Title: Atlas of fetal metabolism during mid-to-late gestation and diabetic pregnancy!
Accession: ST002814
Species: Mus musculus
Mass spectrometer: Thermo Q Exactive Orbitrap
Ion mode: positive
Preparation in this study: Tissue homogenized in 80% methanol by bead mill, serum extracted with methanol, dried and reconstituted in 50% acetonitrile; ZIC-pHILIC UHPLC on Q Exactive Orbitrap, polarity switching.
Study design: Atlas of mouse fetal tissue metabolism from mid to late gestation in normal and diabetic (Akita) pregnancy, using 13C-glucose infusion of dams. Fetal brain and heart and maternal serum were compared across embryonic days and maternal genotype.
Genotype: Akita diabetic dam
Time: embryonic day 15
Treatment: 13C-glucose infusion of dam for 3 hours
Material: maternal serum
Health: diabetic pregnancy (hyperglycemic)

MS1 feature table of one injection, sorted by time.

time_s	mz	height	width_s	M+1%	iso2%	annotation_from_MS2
353	116.056	5.3e5	16	-	-
356	189.123	8.0e5	32	10	-
356	116.038	5.1e5	29	7	-
356	116.075	4.0e5	32	17	58
356	116.104	3.9e5	32	7	-
359	116.070	5.3e7	32	0	1
359	117.074	3.4e6	32	11	-
359	231.133	5.2e5	29	11	-
359	731.236	4.5e5	32	51	-
359	70.066	3.6e5	23	-	-
363	248.123	7.1e5	29	13	-
363	116.084	6.7e5	19	7	-
366	160.133	1.4e7	9	-	-
366	133.060	6.8e6	32	5	1
366	115.050	1.9e6	32	-	-
366	116.057	5.3e5	29	-	-
369	155.042	4.5e5	29	5	-
372	182.081	6.9e6	32	9	-	Tyrosine, C9H11NO3 [M+H]+
372	136.075	4.5e5	32	-	-
372	165.054	4.4e5	32	7	15
376	160.133	2.4e7	13	9	1
379	162.112	1.5e7	29	8	1
379	122.081	1.9e6	32	-	-
379	166.053	1.1e6	29	6	4	Methionine sulfoxide, C5H11NO3S [M+H]+
379	146.117	7.1e5	29	7	-	C7H16NO2+
382	191.102	2.3e6	45	7	1	C7H15N2O4+
388	175.107	4.0e6	32	7	-
388	104.071	2.9e6	50	4	-
398	148.060	5.6e5	25	6	-
401	284.133	9.1e5	22	13	5
401	199.036	4.7e5	16	-	-
404	198.097	2.3e7	15	12	5
404	180.086	2.3e6	55	12	-
404	159.051	1.9e6	12	-	-	C4H7N4O3+
404	163.060	1.6e6	12	11	4
404	282.117	1.5e6	22	17	8	C10H20NO8+
404	713.064	8.6e5	15	9	74
404	183.086	7.7e5	12	-	-
404	711.067	6.8e5	15	9	-
404	302.070	6.0e5	12	-	-
404	669.177	4.7e5	28	39	34
404	145.049	4.3e5	58	13	-
404	194.084	4.2e5	131	9	-
404	239.138	4.2e5	116	12	-
404	148.096	4.0e5	28	6	-
404	717.058	3.9e5	15	-	-
404	288.137	3.6e5	22	-	-
407	212.094	2.8e7	37	7	5	C7H18NO4S+
407	201.107	1.0e6	15	13	-
407	181.033	7.3e5	28	-	-
407	142.047	6.2e5	12	-	-
407	252.107	4.7e5	28	21	11	C9H18NO7+
407	241.128	3.6e5	25	13	-
410	300.128	1.2e6	31	14	-
410	120.051	3.7e5	34	-	-
413	205.081	1.6e6	22	8	-
413	234.076	8.3e5	82	8	5
413	331.152	3.9e5	22	12	-
417	158.153	5.9e5	34	10	-
417	120.100	3.7e5	25	-	-
420	120.065	3.9e7	28	0	1	C4H10NO3+
420	102.055	2.3e6	28	5	-
420	204.117	2.1e6	52	-	-
420	74.060	7.6e5	28	-	-
420	156.097	6.8e5	15	-	-
420	156.083	4.3e5	25	-	-
420	219.047	3.8e5	22	17	-
423	156.076	6.4e7	25	7	-	C6H9N3O2 [M+H]+
423	121.069	1.8e6	28	14	-
423	171.112	1.2e6	340	-	-	C8H15N2O2+
423	488.176	5.6e5	19	32	18
423	120.030	5.4e5	25	-	-
423	244.078	4.2e5	28	-	-
423	186.106	3.7e5	58	-	-
426	203.052	7.4e6	37	14	7
426	258.109	7.0e6	28	8	1	C8H21NO6P+
426	110.071	2.9e6	28	5	-	C5H8N3+
426	209.072	1.7e6	28	-	-
426	157.073	6.9e5	25	7	5
426	391.100	6.8e5	22	28	16
426	156.128	6.6e5	25	7	-
426	156.054	6.6e5	19	-	-
426	219.026	5.9e5	37	14	7
426	383.085	5.1e5	28	11	-
429	132.066	1.1e7	15	6	1
429	284.078	1.0e6	24	19	9
429	156.098	6.6e5	12	-	-
429	383.114	5.7e5	28	30	20
429	206.062	4.1e5	28	19	-
429	156.071	3.7e5	25	-	-
432	90.055	1.4e7	21	8	4
432	270.117	2.4e6	21	22	14	C9H20NO8+
432	309.128	1.9e6	27	26	17	C11H21N2O8+
432	93.065	1.8e6	27	-	-
432	132.116	1.3e6	24	5	-
432	276.137	5.5e5	18	-	-
432	273.127	4.5e5	18	-	-
432	156.056	3.8e5	12	-	-
435	133.073	1.7e6	15	5	-
435	132.037	1.5e6	12	5	-
435	215.069	1.4e6	27	10	-
435	230.095	8.8e5	30	-	-	Ergothioneine, C9H15N3O2S [M+H]+
435	315.148	4.5e5	30	14	-
438	132.076	1.4e8	30	5	1	Creatine, C4H9N3O2 [M+H]+
438	126.022	6.9e6	30	-	-
438	251.035	1.1e6	27	-	-
438	143.048	5.2e5	30	-	-
438	84.045	4.8e5	9	-	-
438	128.018	3.6e5	30	-	-
441	147.028	1.8e6	18	-	-
441	147.122	1.6e6	30	11	-
441	132.036	1.4e6	12	5	-
441	132.072	1.1e6	30	-	-
441	147.051	4.2e5	15	-	-
444	132.093	1.5e6	24	5	-
444	132.081	1.0e6	30	-	-
444	348.069	6.6e5	27	10	-
444	148.003	6.4e5	33	-	-
447	147.057	2.1e6	15	-	-
447	147.124	1.7e6	18	11	7
447	132.060	1.5e6	12	-	-
447	147.082	1.2e6	30	12	15
447	132.117	1.2e6	21	-	-
447	101.071	4.3e5	30	-	-
447	147.100	4.1e5	27	-	-
450	147.076	1.9e8	30	12	6	Glutamine, C5H10N2O3 [M+H]+
450	130.050	2.6e7	24	13	8
453	133.080	4.0e6	12	-	-
453	150.086	3.7e6	30	6	3
453	133.060	3.5e6	24	4	-
453	148.073	1.5e6	30	12	7
453	147.070	1.4e6	30	-	-
453	132.037	9.0e5	15	-	-
453	190.118	8.3e5	27	9	-
453	169.058	6.6e5	21	12	-
453	147.052	6.1e5	18	-	-
453	367.133	6.0e5	18	16	-
453	293.144	5.5e5	18	22	-
456	147.029	1.9e6	20	12	6
456	147.095	1.9e6	30	11	-
456	147.055	1.3e6	15	-	-
456	134.044	9.2e5	12	-	-
456	147.081	8.1e5	33	-	-
456	147.064	5.4e5	21	16	-
456	147.084	4.9e5	30	-	-
456	307.112	4.8e5	18	11	-
456	147.102	4.2e5	9	-	-
459	177.086	1.8e6	21	6	-
459	363.149	5.7e5	12	-	-
459	147.088	4.5e5	15	-	-
462	249.107	2.9e7	15	9	1	C9H17N2O6+
462	446.185	1.6e6	24	17	-	C16H32NO13+
462	456.057	6.3e5	12	-	-
462	219.097	4.5e5	24	19	-
462	292.113	3.8e5	18	-	-
465	511.106	4.5e6	15	25	12	C22H23O14+
465	517.126	1.1e6	15	11	-
465	477.112	3.6e5	12	-	-
468	149.083	1.5e6	12	-	-
468	288.074	5.6e5	30	16	-
468	330.881	4.9e5	24	-	-
468	661.581	3.9e5	15	-	-
468	826.098	3.7e5	15	-	-
471	661.080	8.0e6	21	24	6
471	217.081	7.7e6	24	9	-	C8H13N2O5+
471	190.070	3.8e6	21	12	5	N-acetyl-dl-glutamic acid, C7H11NO5 [M+H]+
471	496.062	2.7e6	21	38	-
471	293.156	6.8e5	9	-	-
471	330.977	6.4e5	18	12	-
471	73.453	4.2e5	15	-	-
471	331.115	4.1e5	9	-	-
474	331.043	9.5e7	24	11	2
474	372.070	9.9e6	24	13	2
474	349.054	2.1e6	21	12	-
474	335.036	1.9e6	24	11	-
474	293.041	1.1e6	27	10	-
474	488.073	1.0e6	15	49	-
474	292.960	7.5e5	30	16	-
474	186.539	7.4e5	18	12	-
474	599.612	6.0e5	21	92	-
474	436.086	4.4e5	21	-	-
474	293.119	3.9e5	27	-	-
474	353.025	3.9e5	24	-	-
474	293.165	3.8e5	22	-	-
477	293.097	1.7e8	27	11	2	EDTA, C10H16N2O8 [M+H]+
477	645.102	4.3e6	22	36	17
477	160.060	1.2e6	30	8	-	C6H10NO4+
477	106.050	1.0e6	30	-	-
477	390.080	5.4e5	24	-	-
477	653.091	5.3e5	18	58	-
477	331.107	5.3e5	24	-	-
477	975.139	3.7e5	22	55	31
480	315.066	3.7e7	28	21	13
480	293.149	1.2e6	30	10	-
480	148.060	1.1e6	27	9	-
480	499.057	5.4e5	24	13	-
483	184.073	1.4e6	28	6	-	C5H15NO4P+
483	293.228	1.0e6	24	10	-
483	293.111	5.7e5	34	-	-
483	293.047	5.1e5	19	-	-
483	292.969	4.4e5	24	-	-
486	629.125	8.3e5	25	47	33
490	162.076	2.0e6	25	6	4
490	346.008	6.7e5	25	12	-
492	176.102	1.3e7	25	12	2	Citrulline, C6H13N3O3 [M+H]+
492	159.076	1.9e6	25	11	-
492	355.010	1.2e6	25	9	57
492	359.005	4.4e5	25	14	-
496	118.061	3.8e5	25	-	-
499	317.055	5.7e5	58	10	-
502	235.092	2.7e7	25	9	1
502	276.118	1.3e6	25	17	9	C10H18N3O6+
502	350.014	1.0e6	22	-	-
505	349.016	1.0e6	22	-	-
515	241.030	3.6e5	26	6	10
525	315.078	7.5e6	79	11	2	C10H16N2NaO8+
528	263.086	4.1e5	30	9	-	C9H15N2O7+
544	192.050	4.8e6	22	6	1
544	307.112	8.9e5	45	12	-	C11H19N2O8+
544	214.032	7.6e5	22	7	-
544	146.044	4.8e5	22	5	-	C5H8NO4+
551	508.001	3.8e5	22	12	-
566	104.107	2.7e6	35	5	-	C5H14NO [M]+
569	293.154	5.8e6	15	-	-
569	293.233	3.2e6	15	11	-
569	331.044	1.4e6	38	-	-
569	293.133	9.1e5	9	-	-
572	292.963	8.8e6	28	10	-
572	623.133	6.0e5	35	-	-
575	293.089	5.3e7	26	-	-
575	293.084	3.1e7	25	-	-
575	293.227	7.1e6	23	12	-
575	102.054	2.5e6	32	-	-
575	132.065	1.6e6	12	-	-	C5H10NO3+
575	294.083	1.5e6	35	-	-
575	247.092	8.3e5	35	-	-	C9H15N2O6+
575	294.078	5.5e5	26	-	-
575	132.061	5.3e5	35	-	-
575	146.043	3.9e5	14	-	-
578	293.145	4.4e6	20	-	-
581	293.038	6.5e6	26	17	-
581	877.276	6.4e5	23	30	-
581	722.068	5.3e5	35	-	-
581	102.053	4.3e5	38	-	-
584	293.097	1.3e9	32	11	2	EDTA, C10H16N2O8 [M+H]+
584	160.060	7.2e6	32	7	-	C6H10NO4+
584	585.187	5.7e6	28	25	6	C20H33N4O16+
584	73.274	2.2e6	32	-	-
584	132.065	1.7e6	16	-	-	C5H10NO3+
584	294.155	1.0e6	32	-	-
586	293.046	6.6e6	16	10	-
586	293.075	4.9e6	29	-	-
586	293.065	2.7e6	32	-	-
586	293.055	1.3e6	35	-	-
586	293.023	1.2e6	35	-	-
586	293.136	1.1e6	38	-	-
586	471.005	6.9e5	48	-	-
589	292.969	2.5e6	29	-	-
589	293.140	9.8e5	21	-	-
592	293.113	8.7e6	41	13	-
592	293.119	3.4e6	17	-	-
592	293.128	2.8e6	17	-	-
592	293.123	2.1e6	17	-	-
592	293.164	2.0e6	35	-	-
601	293.156	2.2e6	22	-	-
607	315.078	1.4e7	26	11	2	EDTA, C10H16N2O8 [M+Na]+
607	203.150	1.2e6	28	9	-
607	504.184	4.1e5	45	-	-
611	331.053	5.6e5	26	-	-
620	118.086	5.7e5	45	6	-
624	309.092	7.4e5	29	10	-	C10H17N2O9+
636	189.159	9.1e5	26	9	-	C9H21N2O2+
643	215.015	2.8e6	23	14	5
643	210.060	2.1e6	16	14	5
643	171.112	6.7e5	65	8	-	C8H15N2O2+
643	266.966	5.9e5	30	7	4
649	191.138	6.3e5	30	8	-
656	133.097	2.7e6	31	0	1
656	116.071	6.4e5	34	6	-	C5H9NO2 [M+H]+
681	161.128	1.9e6	32	8	-	N-Methyllysine, C7H16N2O2 [M+H]+
716	169.094	2.2e6	14	-	-	C6H14N2NaO2+
716	130.086	2.1e6	14	8	-	C6H12NO2+
720	147.112	3.6e7	34	4	1
720	148.116	2.5e6	27	2	1
720	293.217	1.5e6	27	13	1
720	358.199	1.1e6	30	14	4
720	315.199	4.1e5	31	13	-
723	191.076	4.4e5	47	7	-
750	175.118	2.9e7	33	8	-	Arginine, C6H14N4O2 [M+H]+
753	197.100	4.5e5	37	7	-	Arginine, C6H14N4O2 [M+Na]+
753	176.116	4.0e5	44	6	-
763	118.086	4.8e5	54	-	-
780	189.134	9.4e5	41	7	-	Homoarginine, C7H16N4O2 [M+H]+
829	315.079	4.1e5	84	10	2	C10H16N2NaO8+
847	104.071	4.4e5	257	-	-
914	234.076	3.6e5	326	-	-
980	118.086	5.0e5	217	-	-	C5H12NO2+
984	128.970	4.1e5	30	-	-
987	716.827	4.9e5	20	10	-
987	128.938	4.1e5	17	-	-
990	128.953	3.5e7	20	1	1
990	168.945	1.8e7	20	1	1
990	234.917	9.1e6	20	2	1
990	296.917	5.5e6	20	4	2
990	274.909	4.8e6	20	2	1
990	318.899	3.6e6	20	3	2
990	274.935	2.5e6	20	3	2
990	380.899	2.5e6	20	5	3
990	358.917	1.9e6	20	5	3
990	526.881	1.8e6	17	7	4
990	212.935	1.8e6	20	3	-
990	106.972	1.7e6	23	-	-
990	340.880	1.7e6	17	3	2
990	402.881	1.2e6	17	5	-
990	252.927	1.1e6	20	2	-
990	464.881	1.0e6	17	6	3
990	548.863	8.2e5	17	7	-
990	486.863	7.6e5	17	6	4
990	380.873	7.1e5	17	-	-
990	632.845	6.7e5	17	-	-
990	610.863	6.1e5	17	9	-
990	442.899	5.8e5	20	7	-
990	424.863	5.5e5	17	5	-
990	694.845	4.4e5	17	8	-
990	570.845	4.3e5	17	6	-
990	446.844	3.9e5	17	-	-
994	118.086	5.0e5	405	-	-	C5H12NO2+
997	250.891	3.9e6	16	2	7
997	312.891	2.2e6	16	4	7
997	290.883	1.8e6	16	-	-
997	334.872	1.4e6	16	-	-
997	396.873	1.0e6	16	6	-
997	542.855	8.5e5	13	-	-
997	374.891	6.5e5	16	-	-
997	356.854	6.0e5	13	-	-
997	268.901	5.4e5	16	-	-
997	418.855	4.4e5	13	-	-
997	480.855	4.3e5	16	-	-
997	458.873	3.8e5	13	-	-
997	564.837	3.7e5	16	-	-
1000	184.919	8.3e6	19	1	7
1000	78.956	3.7e6	13	-	-
1000	228.909	1.5e6	23	-	-
1000	290.909	9.4e5	19	-	-
1000	558.829	7.6e5	16	-	-
1000	372.828	4.4e5	16	-	-
1000	580.811	3.7e5	13	-	-
1000	496.829	3.6e5	16	-	-
1000	144.945	3.6e5	16	-	-
1003	144.927	2.7e7	43	1	7
1003	266.865	3.8e6	40	-	-
1003	328.865	2.1e6	36	4	-
1003	306.857	1.2e6	39	-	-
1003	350.846	1.0e6	39	-	-
1003	574.803	8.6e5	36	-	-
1003	412.847	8.2e5	39	-	-
1003	390.865	6.1e5	36	-	-
1003	268.863	5.3e5	40	-	-
1003	596.785	4.1e5	36	-	-
1003	474.847	3.9e5	39	-	-
1003	512.803	3.6e5	36	-	-
1007	202.891	1.1e6	43	-	-
1007	490.821	5.0e5	36	-	-
1010	94.930	6.7e6	16	-	-
1010	406.839	7.4e5	33	4	22
1010	628.732	4.4e5	30	14	39
1013	160.901	3.1e7	47	1	15
1013	176.875	1.6e7	23	1	22
1013	216.867	4.8e6	30	1	22
1013	282.838	3.8e6	33	3	22
1013	260.857	3.3e6	30	3	22
1013	298.812	2.7e6	23	2	28
1013	344.838	2.2e6	33	4	20
1013	322.857	1.8e6	30	4	22
1013	138.919	1.7e6	63	-	-
1013	360.812	1.7e6	23	4	28
1013	276.830	1.5e6	19	-	-
1013	444.794	1.2e6	26	5	30
1013	96.928	1.1e6	63	-	-
1013	382.794	9.5e5	30	4	27
1013	590.777	9.3e5	30	8	32
1013	338.830	9.2e5	19	-	-
1013	606.750	8.8e5	23	9	35
1013	232.841	8.6e5	19	-	-
1013	422.813	7.3e5	23	-	-
1013	460.768	7.0e5	19	-	-
1013	338.805	6.5e5	30	-	-
1013	506.795	6.2e5	30	-	-
1013	376.786	6.0e5	19	-	-
1013	314.786	5.1e5	19	-	-
1013	522.769	5.0e5	23	-	-
1013	622.724	5.0e5	19	-	-
1013	278.829	4.6e5	19	-	-
1013	528.777	4.0e5	30	-	-
1013	398.768	3.9e5	23	-	-
1013	438.786	3.8e5	19	-	-
1013	644.706	3.8e5	19	13	47
1013	544.750	3.8e5	23	-	-
1013	79.990	3.7e5	33	-	-
1016	78.956	4.0e6	26	-	-
